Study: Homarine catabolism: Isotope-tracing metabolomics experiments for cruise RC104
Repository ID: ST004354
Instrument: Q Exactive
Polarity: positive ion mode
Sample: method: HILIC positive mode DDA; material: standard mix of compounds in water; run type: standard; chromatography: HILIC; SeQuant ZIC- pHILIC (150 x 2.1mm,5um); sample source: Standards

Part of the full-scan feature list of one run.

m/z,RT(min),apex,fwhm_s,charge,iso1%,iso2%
306.0261,10.70,1.1e4,13,-,-,-
256.2634,10.70,8.8e3,28,-,-,-
243.0265,10.70,8.8e3,8,-,-,-
94.0530,10.70,8.2e3,10,-,-,-
90.0555,10.70,7.7e3,21,-,-,-
163.0732,10.72,2.8e4,15,-,-,-
113.0600,10.72,2.3e4,32,-,-,-
393.0626,10.72,2.3e4,16,-,-,-
365.0505,10.72,1.9e4,20,-,-,-
247.0539,10.72,1.8e4,9,-,-,-
241.0494,10.72,1.4e4,14,-,-,-
83.0562,10.72,1.2e4,58,-,-,-
113.1002,10.72,7.2e3,14,-,-,-
225.0720,10.74,2.0e4,17,-,-,-
266.0985,10.74,1.4e4,8,-,-,-
269.0702,10.74,1.3e4,16,-,-,-
243.0826,10.74,1.3e4,9,-,-,-
71.0499,10.74,1.2e4,29,-,-,-
226.1074,10.74,8.6e3,5,-,-,-
95.0496,10.76,2.7e4,30,-,-,-
264.1441,10.76,1.7e4,15,-,-,-
88.0479,10.76,1.5e4,13,-,-,-
206.0741,10.76,1.5e4,16,-,-,-
213.0948,10.76,1.0e4,41,-,-,-
305.0443,10.76,9.1e3,11,-,-,-
208.1697,10.76,8.0e3,16,-,-,-
142.1227,10.76,7.9e3,14,-,-,-
236.0740,10.76,7.5e3,5,-,-,-
95.5460,10.78,1.4e4,17,-,-,-
207.0607,10.78,1.0e4,33,-,-,-
115.0603,10.78,9.7e3,37,-,-,-
175.1230,10.81,8.8e3,42,-,-,-
123.0318,10.83,3.0e4,25,-,-,-
164.0535,10.83,1.6e4,54,-,-,-
191.0914,10.83,1.5e4,18,-,-,-
65.0267,10.83,1.1e4,33,-,-,-
436.3420,10.83,9.7e3,28,-,-,-
283.9539,10.83,9.1e3,22,-,-,-
72.0776,10.83,8.9e3,49,-,-,-
74.0931,10.83,6.7e3,28,-,-,-
